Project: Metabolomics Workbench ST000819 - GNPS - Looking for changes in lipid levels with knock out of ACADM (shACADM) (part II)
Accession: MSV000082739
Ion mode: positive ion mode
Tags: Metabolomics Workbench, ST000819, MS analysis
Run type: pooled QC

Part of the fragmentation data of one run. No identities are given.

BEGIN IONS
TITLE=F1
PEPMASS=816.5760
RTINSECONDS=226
184.0725 110
185.0780 6
716.4840 5
780.5449 25
798.5643 190
816.5721 999
END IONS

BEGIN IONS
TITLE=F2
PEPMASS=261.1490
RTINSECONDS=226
98.9771 999
99.9801 148
140.0042 265
141.0041 197
158.9972 148
159.0297 197
160.0024 152
160.0386 173
201.0641 322
244.1577 133
END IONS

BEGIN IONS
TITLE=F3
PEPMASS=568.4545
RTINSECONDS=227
74.0982 108
88.1131 57
235.2029 28
279.2303 239
487.4465 62
497.4343 74
515.4514 88
533.4549 306
551.4680 162
568.4575 999
END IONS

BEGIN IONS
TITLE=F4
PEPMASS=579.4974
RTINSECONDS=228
263.2373 20
281.2511 21
415.3519 23
433.3663 30
435.3651 28
525.4715 66
543.4750 73
561.4875 393
562.4709 27
579.4960 999
END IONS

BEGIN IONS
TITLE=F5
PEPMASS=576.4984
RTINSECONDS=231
137.1318 17
209.1555 17
279.2314 304
375.3214 16
447.3517 24
475.3805 16
523.4481 42
541.4623 89
559.4725 736
576.4908 999
END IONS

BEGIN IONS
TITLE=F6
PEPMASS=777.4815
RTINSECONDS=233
179.1060 86
219.1729 371
524.2697 188
592.2607 70
630.3279 56
648.3297 371
704.3909 174
742.4494 55
759.5600 215
777.4847 999
END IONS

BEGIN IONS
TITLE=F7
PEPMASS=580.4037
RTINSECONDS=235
88.1150 131
119.0871 301
184.0726 916
291.2340 88
526.4791 73
544.4833 95
562.4955 750
563.3733 999
563.5001 76
563.5849 69
END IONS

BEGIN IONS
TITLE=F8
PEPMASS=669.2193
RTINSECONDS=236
59.0624 189
219.1752 999
279.0924 158
413.2599 40
413.2817 26
565.3159 43
596.3739 405
609.3877 37
634.5123 33
669.2197 902
END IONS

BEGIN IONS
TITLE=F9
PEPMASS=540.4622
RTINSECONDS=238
88.1143 57
101.1080 66
102.1291 569
283.0515 48
473.3925 50
487.4399 51
505.4427 97
523.3844 164
523.4054 39
540.4576 999
END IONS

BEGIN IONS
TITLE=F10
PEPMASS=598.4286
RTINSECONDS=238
405.3741 999
429.3776 50
501.3867 54
527.4767 179
545.3770 169
545.4954 404
563.4960 291
581.4049 113
581.5120 511
598.4335 839
END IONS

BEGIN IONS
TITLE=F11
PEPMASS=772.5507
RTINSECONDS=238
184.0728 217
754.5411 859
772.5472 999
END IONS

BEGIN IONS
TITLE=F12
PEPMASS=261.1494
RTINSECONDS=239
98.9767 999
99.9838 370
140.0033 226
141.0063 270
158.9925 167
159.0335 189
160.0364 201
201.0584 275
226.1844 119
244.0988 110
END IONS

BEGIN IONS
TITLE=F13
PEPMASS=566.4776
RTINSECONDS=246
88.1132 279
161.1321 10
369.3522 474
419.3503 10
479.3718 61
531.4445 13
549.4530 12
566.4777 999
END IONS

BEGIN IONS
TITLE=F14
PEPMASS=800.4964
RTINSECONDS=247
184.0740 159
782.5696 999
800.4980 234
END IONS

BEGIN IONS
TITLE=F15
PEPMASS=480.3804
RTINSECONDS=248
88.1138 195
89.1165 73
153.0561 49
392.3246 40
420.3556 184
435.3833 55
445.3715 78
462.3672 119
463.3792 203
480.3793 999
END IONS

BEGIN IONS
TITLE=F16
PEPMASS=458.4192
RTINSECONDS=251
88.1140 955
315.1801 135
373.3404 169
391.3574 102
398.2933 299
405.3751 127
423.3809 182
441.2325 85
441.3808 135
458.4213 999
END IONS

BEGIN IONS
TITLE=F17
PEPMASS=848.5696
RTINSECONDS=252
184.0737 142
665.5067 23
775.5607 15
789.5034 13
830.5682 631
831.4250 18
848.5783 999
END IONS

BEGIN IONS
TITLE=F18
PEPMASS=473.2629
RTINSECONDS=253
59.0630 174
195.1416 22
352.2731 22
353.2617 11
413.2678 372
415.2691 32
455.4053 128
456.3304 34
456.4134 26
473.2623 999
END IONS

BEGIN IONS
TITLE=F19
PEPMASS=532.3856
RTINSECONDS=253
333.3235 53
351.2543 55
352.2606 135
411.2825 55
412.2812 115
497.3762 80
515.3748 61
515.4138 162
515.4335 77
532.3890 999
END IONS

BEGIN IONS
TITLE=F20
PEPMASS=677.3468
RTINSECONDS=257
59.0630 72
101.1063 31
184.0717 53
287.1003 34
579.5431 66
616.1705 96
617.1835 743
617.3973 178
617.4455 221
677.3510 999
END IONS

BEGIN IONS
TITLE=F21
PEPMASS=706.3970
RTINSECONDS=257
88.1120 155
184.0719 408
339.2755 56
589.4016 56
591.5005 56
608.4992 63
648.5067 590
648.5258 211
689.4765 100
706.4050 999
END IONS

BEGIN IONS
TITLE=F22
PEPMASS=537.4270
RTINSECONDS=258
59.0637 117
146.1541 10
281.0485 9
282.0503 18
502.3315 24
504.1210 18
520.4437 12
537.4257 999
END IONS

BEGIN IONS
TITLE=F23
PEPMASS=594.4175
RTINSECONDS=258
119.0865 265
279.2347 131
435.3549 63
443.3098 96
523.4630 116
541.4598 349
559.4721 439
577.3880 887
577.4899 304
594.4141 999
END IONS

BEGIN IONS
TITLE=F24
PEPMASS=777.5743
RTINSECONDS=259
184.0721 121
185.0736 50
186.0795 27
757.5441 23
757.5688 24
759.5625 999
777.5685 797
END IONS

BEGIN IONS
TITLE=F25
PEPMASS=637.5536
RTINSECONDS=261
59.0637 105
393.0884 94
507.1751 56
508.1689 97
525.1810 89
581.2305 45
581.2556 122
620.1899 31
620.3012 377
637.5484 999
END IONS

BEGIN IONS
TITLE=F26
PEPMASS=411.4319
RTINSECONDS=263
59.0628 145
74.0989 344
88.1143 719
97.1050 50
324.3266 226
393.3708 249
394.2839 50
394.3035 50
394.3259 50
411.4291 999
END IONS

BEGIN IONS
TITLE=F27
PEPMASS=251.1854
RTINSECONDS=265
121.0280 143
135.0804 82
149.0237 999
149.0581 58
167.1375 92
177.0557 379
205.1910 68
215.1882 87
233.1226 226
233.1454 54
END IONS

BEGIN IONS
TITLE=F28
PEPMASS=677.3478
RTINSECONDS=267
59.0639 55
184.0737 72
321.3164 63
322.3176 109
323.3232 53
338.3431 539
339.3464 838
340.3516 490
617.1769 276
677.3445 999
END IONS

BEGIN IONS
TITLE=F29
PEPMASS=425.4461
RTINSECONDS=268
59.0635 21
88.0781 105
88.1136 999
239.1540 31
240.1581 22
407.3872 24
408.3429 28
END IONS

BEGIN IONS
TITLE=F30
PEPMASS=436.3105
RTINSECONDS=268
149.0239 675
153.0543 214
167.0337 219
352.2525 212
376.2869 999
380.2871 250
391.2845 758
418.3434 213
419.1686 334
419.3134 360
END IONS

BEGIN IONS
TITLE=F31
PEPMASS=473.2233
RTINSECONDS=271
147.0206 118
147.1173 35
165.0308 50
210.9916 37
229.0015 45
305.0323 53
361.0967 115
361.1944 25
417.1593 999
473.2220 507
END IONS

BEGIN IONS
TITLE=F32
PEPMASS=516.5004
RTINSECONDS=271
88.1149 563
125.1069 64
341.2695 74
385.2896 39
411.3891 68
467.4057 87
481.3806 243
481.4444 140
499.4212 75
516.4933 999
END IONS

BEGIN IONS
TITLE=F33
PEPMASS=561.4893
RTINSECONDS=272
88.1126 212
89.1176 39
405.3767 21
421.3188 17
474.3147 13
501.4356 18
525.4769 14
543.4665 69
559.6341 19
561.4857 999
END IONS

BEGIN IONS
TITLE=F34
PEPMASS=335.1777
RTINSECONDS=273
149.0236 73
205.0418 98
223.0511 94
243.1653 85
256.9669 46
265.1313 46
271.2069 269
279.1172 151
283.1401 58
335.1786 999
END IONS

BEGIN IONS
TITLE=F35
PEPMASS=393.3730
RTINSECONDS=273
67.0556 115
109.1031 222
149.0231 939
150.0266 999
151.0286 594
168.0382 118
169.0403 190
280.1598 148
281.1630 108
393.3724 560
END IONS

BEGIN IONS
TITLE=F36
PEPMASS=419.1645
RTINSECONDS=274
57.0738 70
71.0880 211
85.1035 100
127.1480 106
149.0236 546
167.0347 51
275.1642 130
293.1752 138
363.1033 45
419.1623 999
END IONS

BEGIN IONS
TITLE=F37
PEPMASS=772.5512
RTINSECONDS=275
184.0722 128
621.3373 6
643.2928 6
712.4181 8
754.5372 121
770.0715 6
772.5494 999
END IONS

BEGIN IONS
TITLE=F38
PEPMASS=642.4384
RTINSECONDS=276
457.1380 27
511.1934 24
512.1987 81
513.2000 100
568.2572 44
569.2621 104
624.3199 37
625.3239 999
625.4078 101
642.4440 65
END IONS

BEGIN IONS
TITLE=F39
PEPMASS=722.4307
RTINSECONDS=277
101.1079 31
102.1287 292
509.1857 67
565.2488 57
621.3114 986
722.4229 999
END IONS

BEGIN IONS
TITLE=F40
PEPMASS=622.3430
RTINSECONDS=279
223.0530 193
272.2108 156
279.1160 175
280.1197 162
336.1824 238
454.1277 324
509.1864 449
510.1900 999
565.2491 155
566.2520 818
END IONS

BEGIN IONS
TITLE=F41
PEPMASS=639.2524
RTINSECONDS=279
272.2104 66
335.1785 88
336.1822 106
454.1276 104
509.1857 162
510.1889 236
565.2497 113
566.2511 345
621.3116 72
622.3131 999
END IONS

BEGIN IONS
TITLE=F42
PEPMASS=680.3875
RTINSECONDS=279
59.0641 363
60.0671 38
271.2061 24
279.1129 32
335.1790 46
453.1242 47
509.1857 234
565.2470 180
621.3123 999
622.3140 54
END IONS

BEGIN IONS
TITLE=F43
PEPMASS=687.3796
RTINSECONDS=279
627.3196 999
645.3290 118
646.3026 146
687.3777 62
END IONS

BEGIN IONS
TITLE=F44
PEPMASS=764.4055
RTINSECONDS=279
143.1551 252
144.1582 65
509.1863 85
565.2494 91
621.3101 999
623.5042 30
663.3254 192
704.3098 71
746.5074 49
764.4162 77
END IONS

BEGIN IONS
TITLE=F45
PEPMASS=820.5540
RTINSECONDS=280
184.0727 15
621.3074 14
637.4822 131
638.3426 6
719.2846 30
760.5099 10
761.4687 261
780.5515 6
802.5396 16
820.5481 999
END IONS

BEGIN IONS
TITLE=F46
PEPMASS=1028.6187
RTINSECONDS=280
509.1863 45
565.2490 74
621.3105 999
638.3371 375
1028.6141 128
END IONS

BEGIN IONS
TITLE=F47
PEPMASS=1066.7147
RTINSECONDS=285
165.0914 145
428.3642 13
429.3737 254
445.3913 17
446.3983 35
621.3088 11
679.3668 8
1049.6740 272
1066.7037 999
END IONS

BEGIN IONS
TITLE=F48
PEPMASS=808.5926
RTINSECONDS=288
184.0729 175
625.5184 15
749.5090 16
790.5733 644
808.5834 999
END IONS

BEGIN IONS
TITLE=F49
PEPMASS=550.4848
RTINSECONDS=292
88.1134 278
132.1387 88
165.0907 31
429.3746 22
490.2523 30
497.4357 29
515.3835 20
515.4437 38
533.4653 31
550.4836 999
END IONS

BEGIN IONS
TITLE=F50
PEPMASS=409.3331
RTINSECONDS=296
149.0230 999
150.0268 540
167.0349 187
168.0412 111
177.0891 86
262.1602 80
280.1620 104
293.2069 90
392.2888 929
409.3296 387
END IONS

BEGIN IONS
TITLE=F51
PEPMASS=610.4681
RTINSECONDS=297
165.0900 275
355.0703 60
431.3885 999
431.4340 41
575.4922 51
593.4274 55
593.4496 46
610.4680 570
END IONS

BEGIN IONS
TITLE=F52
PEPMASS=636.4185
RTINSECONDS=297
88.1126 154
257.1874 39
563.2206 43
563.2440 38
576.3242 39
619.2994 141
619.3451 40
619.3987 73
634.4242 15
636.4230 999
END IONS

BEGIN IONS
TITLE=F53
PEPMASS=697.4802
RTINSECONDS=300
146.9816 22
514.4598 563
638.4517 999
END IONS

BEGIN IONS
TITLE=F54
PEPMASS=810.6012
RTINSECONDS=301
184.0722 239
750.4619 26
752.5232 366
792.5880 703
810.5950 999
END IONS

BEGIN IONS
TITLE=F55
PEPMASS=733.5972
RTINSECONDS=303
184.0731 272
675.5439 999
733.5972 178
END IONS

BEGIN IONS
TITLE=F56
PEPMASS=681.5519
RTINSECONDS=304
468.4790 9
474.4654 14
492.4759 11
498.4873 123
621.3005 8
621.3199 12
622.4799 253
639.3287 13
664.4592 16
681.5532 999
END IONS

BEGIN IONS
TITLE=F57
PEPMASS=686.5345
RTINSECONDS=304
184.0725 359
492.4779 26
514.4594 218
638.4520 346
675.5428 999
676.5445 31
686.5267 380
END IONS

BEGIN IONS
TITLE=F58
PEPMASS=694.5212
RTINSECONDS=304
184.0727 9
280.2648 8
407.2574 9
448.7836 13
474.4625 49
492.4796 60
579.5331 412
654.4206 12
664.9730 43
694.5170 999
END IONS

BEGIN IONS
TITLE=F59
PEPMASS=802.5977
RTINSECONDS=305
184.0727 182
784.5836 999
802.5928 601
END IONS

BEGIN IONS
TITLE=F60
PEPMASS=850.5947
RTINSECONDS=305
184.0722 170
791.5176 21
832.5817 938
850.5923 999
END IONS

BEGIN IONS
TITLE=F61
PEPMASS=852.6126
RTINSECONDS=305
184.0724 144
817.5865 28
834.5948 999
835.5934 43
852.6030 855
END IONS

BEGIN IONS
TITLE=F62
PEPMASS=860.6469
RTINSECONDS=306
184.0716 118
784.5825 999
802.5931 691
843.5118 21
END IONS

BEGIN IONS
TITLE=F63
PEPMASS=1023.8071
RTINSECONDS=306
518.4890 432
519.4913 802
675.5388 606
697.5198 999
782.5051 122
821.5354 314
825.5797 126
1005.6341 829
1005.6705 849
1006.4687 370
END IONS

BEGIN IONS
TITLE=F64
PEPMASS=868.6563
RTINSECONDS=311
184.0736 176
701.5773 32
723.5300 94
723.5579 80
724.5574 114
792.5909 779
808.5352 42
808.5764 34
810.5994 999
868.6597 283
END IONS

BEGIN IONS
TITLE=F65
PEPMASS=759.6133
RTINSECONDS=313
184.0737 242
701.5596 999
759.6131 183
END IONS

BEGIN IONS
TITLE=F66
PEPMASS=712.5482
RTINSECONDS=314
184.0727 266
518.4866 22
540.4764 166
653.4780 32
664.4653 239
695.5121 20
701.5591 999
702.5446 39
END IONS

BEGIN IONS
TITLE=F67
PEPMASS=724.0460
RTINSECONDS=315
500.4807 33
540.4740 780
541.4805 526
664.4686 999
665.4730 884
724.0419 223
END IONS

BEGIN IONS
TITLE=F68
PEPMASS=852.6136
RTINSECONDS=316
184.0731 155
575.5027 476
793.5258 18
834.5983 835
835.5304 69
852.6059 999
END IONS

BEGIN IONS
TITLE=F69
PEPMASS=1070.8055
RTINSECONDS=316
621.3214 26
621.3486 88
679.3955 55
680.3672 28
720.5235 111
724.5284 28
726.5082 38
1010.4973 45
1052.8065 34
1070.8055 999
END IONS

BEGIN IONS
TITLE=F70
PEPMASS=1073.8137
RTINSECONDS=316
643.3159 64
664.4362 52
664.4698 77
711.5441 53
723.5361 999
724.5352 54
725.5385 108
1011.6103 64
1070.3800 66
1073.8051 246
END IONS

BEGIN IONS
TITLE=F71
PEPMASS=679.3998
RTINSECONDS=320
59.0640 508
184.0732 999
185.0765 248
186.0768 184
621.3463 336
END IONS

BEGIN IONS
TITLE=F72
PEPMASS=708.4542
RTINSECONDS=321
88.1136 999
184.0731 240
593.5101 468
621.3298 261
621.3527 317
649.4845 198
649.5113 142
691.3434 117
691.4886 156
704.5588 157
END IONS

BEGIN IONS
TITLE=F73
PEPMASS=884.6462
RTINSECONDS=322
184.0734 116
802.5358 24
808.5892 999
826.5970 853
884.6461 528
END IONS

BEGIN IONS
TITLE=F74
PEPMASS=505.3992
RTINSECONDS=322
59.0635 500
166.0975 18
167.0689 23
445.3592 55
445.3806 60
447.3921 24
470.3737 83
472.3813 40
488.4040 15
505.4001 999
END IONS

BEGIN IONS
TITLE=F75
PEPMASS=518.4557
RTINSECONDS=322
88.1145 344
95.0888 15
100.1214 11
419.3745 43
431.3515 242
483.3851 46
500.3501 24
518.4505 999
END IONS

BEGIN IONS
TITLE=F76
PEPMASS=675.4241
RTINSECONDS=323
184.0726 124
622.5071 7
640.5064 39
657.5420 16
673.2682 6
675.4215 999
END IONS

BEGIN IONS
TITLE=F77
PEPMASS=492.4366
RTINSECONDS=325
102.1275 130
165.0914 74
251.0464 104
307.1090 95
363.1721 354
419.2331 179
429.3705 569
447.3456 66
475.2939 445
492.4390 999
END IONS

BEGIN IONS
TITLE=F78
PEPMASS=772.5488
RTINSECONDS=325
184.0729 112
496.3317 5
529.4880 10
652.4612 8
653.4766 24
711.5422 10
712.5443 156
772.5483 999
END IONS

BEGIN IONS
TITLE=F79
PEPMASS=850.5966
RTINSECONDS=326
184.0733 41
667.5316 65
754.5498 5
790.5048 18
791.5188 131
792.5422 8
792.5676 10
832.5814 214
850.5939 999
END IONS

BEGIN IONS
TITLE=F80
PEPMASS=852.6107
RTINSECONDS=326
184.0725 137
575.5022 90
792.4880 24
793.5332 42
794.5369 31
834.6002 806
852.6090 999
END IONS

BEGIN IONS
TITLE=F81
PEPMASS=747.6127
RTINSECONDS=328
184.0729 356
689.5574 510
729.5886 28
742.5551 21
747.6026 999
END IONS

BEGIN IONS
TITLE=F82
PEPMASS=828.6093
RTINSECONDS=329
184.0729 182
768.4850 25
810.5967 999
828.6040 948
END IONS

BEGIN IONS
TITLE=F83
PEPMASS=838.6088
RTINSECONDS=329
184.0731 141
753.5269 48
780.5544 999
820.6160 258
838.6110 532
END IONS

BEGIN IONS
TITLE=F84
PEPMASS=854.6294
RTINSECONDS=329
184.0720 132
391.2863 26
754.5306 25
755.5275 21
794.4778 17
796.5480 22
836.6149 668
854.6196 999
END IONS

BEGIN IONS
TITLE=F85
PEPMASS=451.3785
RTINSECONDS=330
151.0740 116
165.0918 120
177.0909 91
293.2131 101
321.2398 93
373.3121 63
391.3231 149
392.3650 114
409.3354 263
451.3821 999
END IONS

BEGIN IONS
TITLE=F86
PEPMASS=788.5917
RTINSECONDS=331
184.0733 121
730.5387 999
788.5933 283
END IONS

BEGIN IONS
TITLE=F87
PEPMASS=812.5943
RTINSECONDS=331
184.0732 209
752.5225 50
754.5377 830
794.6035 594
812.6053 999
END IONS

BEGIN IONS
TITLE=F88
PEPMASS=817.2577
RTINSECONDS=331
179.1071 26
184.0728 114
219.1725 49
688.4049 25
730.5329 999
800.5240 35
817.2673 101
END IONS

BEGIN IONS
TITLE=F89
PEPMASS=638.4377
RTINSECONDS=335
88.1130 202
279.1141 38
335.1785 43
453.1232 34
509.1861 214
565.2465 160
621.3107 956
638.4327 999
END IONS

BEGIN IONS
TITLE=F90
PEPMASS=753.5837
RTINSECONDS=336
184.0737 341
548.4770 24
570.4584 81
612.5325 16
694.4449 127
735.5760 11
736.4573 13
736.5564 19
751.1617 11
753.5867 999
END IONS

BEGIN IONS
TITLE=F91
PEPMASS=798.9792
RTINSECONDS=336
125.0031 41
149.0345 90
184.0746 912
391.2777 109
391.2895 36
780.5273 205
780.5969 999
END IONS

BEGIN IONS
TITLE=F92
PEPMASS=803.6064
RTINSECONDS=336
203.1429 26
219.1741 999
220.1776 894
221.1810 337
620.4715 39
730.4674 83
744.4655 45
786.5333 492
END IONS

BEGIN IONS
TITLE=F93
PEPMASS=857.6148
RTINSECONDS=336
74.0989 37
184.0735 164
185.0763 32
756.5534 999
757.5606 81
770.5467 22
839.6382 42
END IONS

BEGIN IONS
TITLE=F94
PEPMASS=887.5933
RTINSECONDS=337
103.0881 34
104.0733 29
184.0738 115
627.5415 26
756.5538 999
800.5837 55
802.5423 30
829.6035 21
887.5974 718
END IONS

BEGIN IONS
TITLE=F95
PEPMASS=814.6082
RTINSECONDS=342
184.0731 116
755.4622 22
756.5545 999
814.6055 260
END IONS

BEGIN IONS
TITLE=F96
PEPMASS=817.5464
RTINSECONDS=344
179.1066 71
184.0734 50
219.1729 239
632.3308 26
688.4032 29
744.4622 66
758.4511 25
759.5662 285
800.5024 26
817.5437 999
END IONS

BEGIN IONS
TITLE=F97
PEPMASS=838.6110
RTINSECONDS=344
184.0730 111
780.5538 999
838.6093 220
END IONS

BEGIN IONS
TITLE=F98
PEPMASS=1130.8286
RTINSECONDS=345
184.0749 164
703.5576 178
703.5861 371
704.5838 171
725.5548 789
756.5529 177
780.5604 270
802.5258 114
806.5527 206
1130.8315 999
END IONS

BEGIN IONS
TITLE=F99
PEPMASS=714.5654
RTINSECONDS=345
184.0723 317
542.4892 151
573.4882 74
666.4810 296
703.5741 999
714.5591 332
END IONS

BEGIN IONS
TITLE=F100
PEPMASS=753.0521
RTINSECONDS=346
184.0727 399
542.4858 163
619.4739 165
666.4756 145
666.4941 84
703.5745 820
704.5876 40
725.5569 999
743.4606 104
753.0562 338
END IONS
